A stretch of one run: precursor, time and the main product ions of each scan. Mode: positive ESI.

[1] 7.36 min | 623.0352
{"peaks": [
  {"mz": 104.107, "intensity": 5},
  {"mz": 125.993, "intensity": 5},
  {"mz": 184.073, "intensity": 100},
  {"mz": 204.970, "intensity": 7},
  {"mz": 269.934, "intensity": 7},
  {"mz": 287.945, "intensity": 6},
  {"mz": 289.938, "intensity": 7},
  {"mz": 331.918, "intensity": 5},
  {"mz": 331.953, "intensity": 12},
  {"mz": 351.960, "intensity": 9},
  {"mz": 352.943, "intensity": 5},
  {"mz": 353.958, "intensity": 5},
  {"mz": 373.966, "intensity": 8},
  {"mz": 391.971, "intensity": 7},
  {"mz": 393.968, "intensity": 17},
  {"mz": 413.980, "intensity": 12},
  {"mz": 414.970, "intensity": 4},
  {"mz": 415.970, "intensity": 11},
  {"mz": 455.986, "intensity": 16},
  {"mz": 457.985, "intensity": 5},
  {"mz": 475.995, "intensity": 23},
  {"mz": 477.988, "intensity": 30},
  {"mz": 496.011, "intensity": 4},
  {"mz": 540.003, "intensity": 86},
  {"mz": 541.013, "intensity": 9},
  {"mz": 558.012, "intensity": 23},
  {"mz": 559.022, "intensity": 5},
  {"mz": 623.034, "intensity": 78}
]}

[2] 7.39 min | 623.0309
{"peaks": [
  {"mz": 184.073, "intensity": 98},
  {"mz": 185.080, "intensity": 9},
  {"mz": 247.933, "intensity": 5},
  {"mz": 269.937, "intensity": 5},
  {"mz": 287.936, "intensity": 5},
  {"mz": 289.945, "intensity": 7},
  {"mz": 290.920, "intensity": 7},
  {"mz": 291.933, "intensity": 8},
  {"mz": 331.954, "intensity": 12},
  {"mz": 349.964, "intensity": 5},
  {"mz": 351.955, "intensity": 9},
  {"mz": 353.959, "intensity": 7},
  {"mz": 354.951, "intensity": 6},
  {"mz": 373.965, "intensity": 8},
  {"mz": 391.981, "intensity": 7},
  {"mz": 393.973, "intensity": 23},
  {"mz": 395.964, "intensity": 7},
  {"mz": 413.975, "intensity": 14},
  {"mz": 415.973, "intensity": 16},
  {"mz": 455.987, "intensity": 16},
  {"mz": 457.984, "intensity": 9},
  {"mz": 475.991, "intensity": 19},
  {"mz": 477.992, "intensity": 40},
  {"mz": 478.973, "intensity": 5},
  {"mz": 540.005, "intensity": 96},
  {"mz": 541.006, "intensity": 12},
  {"mz": 558.019, "intensity": 38},
  {"mz": 623.029, "intensity": 100}
]}

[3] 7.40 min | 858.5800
{"peaks": [
  {"mz": 146.980, "intensity": 4},
  {"mz": 184.073, "intensity": 100},
  {"mz": 185.078, "intensity": 5},
  {"mz": 671.453, "intensity": 3},
  {"mz": 671.500, "intensity": 2},
  {"mz": 673.340, "intensity": 3},
  {"mz": 673.500, "intensity": 49},
  {"mz": 674.502, "intensity": 24},
  {"mz": 675.516, "intensity": 90},
  {"mz": 676.401, "intensity": 4},
  {"mz": 676.521, "intensity": 35},
  {"mz": 677.498, "intensity": 10},
  {"mz": 678.509, "intensity": 2},
  {"mz": 783.473, "intensity": 3},
  {"mz": 796.549, "intensity": 2},
  {"mz": 797.487, "intensity": 40},
  {"mz": 798.495, "intensity": 24},
  {"mz": 799.274, "intensity": 2},
  {"mz": 799.505, "intensity": 70},
  {"mz": 800.511, "intensity": 28},
  {"mz": 801.485, "intensity": 10},
  {"mz": 801.516, "intensity": 10},
  {"mz": 856.566, "intensity": 27},
  {"mz": 858.581, "intensity": 41}
]}

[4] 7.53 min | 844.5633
{"peaks": [
  {"mz": 146.983, "intensity": 3},
  {"mz": 184.073, "intensity": 100},
  {"mz": 185.074, "intensity": 4},
  {"mz": 657.473, "intensity": 2},
  {"mz": 658.504, "intensity": 3},
  {"mz": 659.484, "intensity": 21},
  {"mz": 660.489, "intensity": 9},
  {"mz": 661.502, "intensity": 22},
  {"mz": 662.503, "intensity": 8},
  {"mz": 663.505, "intensity": 2},
  {"mz": 783.474, "intensity": 12},
  {"mz": 784.483, "intensity": 7},
  {"mz": 785.492, "intensity": 15},
  {"mz": 786.498, "intensity": 6},
  {"mz": 787.469, "intensity": 2},
  {"mz": 842.552, "intensity": 6},
  {"mz": 844.566, "intensity": 9}
]}

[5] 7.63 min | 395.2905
{"peaks": [
  {"mz": 124.997, "intensity": 2},
  {"mz": 133.965, "intensity": 1},
  {"mz": 151.117, "intensity": 1},
  {"mz": 174.025, "intensity": 1},
  {"mz": 184.075, "intensity": 11},
  {"mz": 213.157, "intensity": 2},
  {"mz": 247.233, "intensity": 1},
  {"mz": 327.203, "intensity": 3},
  {"mz": 327.229, "intensity": 4},
  {"mz": 393.228, "intensity": 1},
  {"mz": 393.297, "intensity": 2},
  {"mz": 395.288, "intensity": 100}
]}

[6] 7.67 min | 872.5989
{"peaks": [
  {"mz": 146.980, "intensity": 3},
  {"mz": 184.073, "intensity": 14},
  {"mz": 687.514, "intensity": 3},
  {"mz": 689.532, "intensity": 100},
  {"mz": 690.533, "intensity": 44},
  {"mz": 691.539, "intensity": 10},
  {"mz": 813.525, "intensity": 81},
  {"mz": 814.530, "intensity": 39},
  {"mz": 815.532, "intensity": 11},
  {"mz": 872.598, "intensity": 59}
]}

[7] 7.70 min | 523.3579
{"peaks": [
  {"mz": 98.988, "intensity": 3},
  {"mz": 104.106, "intensity": 17},
  {"mz": 109.100, "intensity": 3},
  {"mz": 124.998, "intensity": 4},
  {"mz": 167.122, "intensity": 3},
  {"mz": 184.008, "intensity": 2},
  {"mz": 184.074, "intensity": 100},
  {"mz": 185.077, "intensity": 6},
  {"mz": 186.076, "intensity": 2},
  {"mz": 211.089, "intensity": 4},
  {"mz": 258.111, "intensity": 4},
  {"mz": 341.299, "intensity": 4},
  {"mz": 506.356, "intensity": 3},
  {"mz": 521.352, "intensity": 8},
  {"mz": 523.355, "intensity": 46}
]}

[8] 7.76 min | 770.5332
{"peaks": [
  {"mz": 146.980, "intensity": 8},
  {"mz": 184.073, "intensity": 100},
  {"mz": 185.077, "intensity": 6},
  {"mz": 547.469, "intensity": 3},
  {"mz": 585.450, "intensity": 2},
  {"mz": 587.464, "intensity": 31},
  {"mz": 588.469, "intensity": 12},
  {"mz": 589.481, "intensity": 2},
  {"mz": 711.462, "intensity": 19},
  {"mz": 712.464, "intensity": 8},
  {"mz": 713.478, "intensity": 2},
  {"mz": 770.536, "intensity": 7}
]}

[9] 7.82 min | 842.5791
{"peaks": [
  {"mz": 146.980, "intensity": 5},
  {"mz": 184.074, "intensity": 100},
  {"mz": 185.078, "intensity": 11},
  {"mz": 186.077, "intensity": 2},
  {"mz": 627.465, "intensity": 3},
  {"mz": 655.484, "intensity": 6},
  {"mz": 656.499, "intensity": 4},
  {"mz": 657.480, "intensity": 13},
  {"mz": 658.489, "intensity": 7},
  {"mz": 659.368, "intensity": 2},
  {"mz": 659.487, "intensity": 14},
  {"mz": 660.490, "intensity": 6},
  {"mz": 660.528, "intensity": 8},
  {"mz": 661.502, "intensity": 6},
  {"mz": 662.523, "intensity": 3},
  {"mz": 689.538, "intensity": 3},
  {"mz": 751.422, "intensity": 2},
  {"mz": 779.475, "intensity": 3},
  {"mz": 780.493, "intensity": 2},
  {"mz": 781.480, "intensity": 7},
  {"mz": 782.474, "intensity": 3},
  {"mz": 783.486, "intensity": 13},
  {"mz": 784.447, "intensity": 2},
  {"mz": 784.507, "intensity": 5},
  {"mz": 785.472, "intensity": 5},
  {"mz": 786.491, "intensity": 3},
  {"mz": 840.549, "intensity": 5},
  {"mz": 842.574, "intensity": 6}
]}

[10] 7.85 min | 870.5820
{"peaks": [
  {"mz": 146.984, "intensity": 4},
  {"mz": 184.074, "intensity": 29},
  {"mz": 587.424, "intensity": 3},
  {"mz": 687.516, "intensity": 100},
  {"mz": 688.520, "intensity": 44},
  {"mz": 689.530, "intensity": 64},
  {"mz": 690.533, "intensity": 22},
  {"mz": 691.515, "intensity": 4},
  {"mz": 811.509, "intensity": 90},
  {"mz": 812.513, "intensity": 41},
  {"mz": 813.521, "intensity": 52},
  {"mz": 814.529, "intensity": 21},
  {"mz": 815.530, "intensity": 3},
  {"mz": 870.582, "intensity": 51}
]}

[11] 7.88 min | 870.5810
{"peaks": [
  {"mz": 146.980, "intensity": 3},
  {"mz": 184.073, "intensity": 14},
  {"mz": 517.384, "intensity": 3},
  {"mz": 687.516, "intensity": 100},
  {"mz": 688.519, "intensity": 44},
  {"mz": 689.528, "intensity": 23},
  {"mz": 690.531, "intensity": 6},
  {"mz": 811.509, "intensity": 74},
  {"mz": 812.514, "intensity": 36},
  {"mz": 813.518, "intensity": 20},
  {"mz": 814.529, "intensity": 6},
  {"mz": 870.581, "intensity": 50}
]}

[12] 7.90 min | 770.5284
{"peaks": [
  {"mz": 146.981, "intensity": 4},
  {"mz": 184.073, "intensity": 100},
  {"mz": 185.075, "intensity": 3},
  {"mz": 585.449, "intensity": 12},
  {"mz": 586.446, "intensity": 4},
  {"mz": 587.463, "intensity": 18},
  {"mz": 588.462, "intensity": 5},
  {"mz": 709.436, "intensity": 7},
  {"mz": 710.447, "intensity": 4},
  {"mz": 711.451, "intensity": 10},
  {"mz": 712.463, "intensity": 4},
  {"mz": 768.527, "intensity": 3},
  {"mz": 770.525, "intensity": 5}
]}

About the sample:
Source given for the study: animalia
MS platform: maXis
Preparation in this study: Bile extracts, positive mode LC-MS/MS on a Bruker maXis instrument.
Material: bile
Method: positive mode LC-MS/MS, maXis
Study: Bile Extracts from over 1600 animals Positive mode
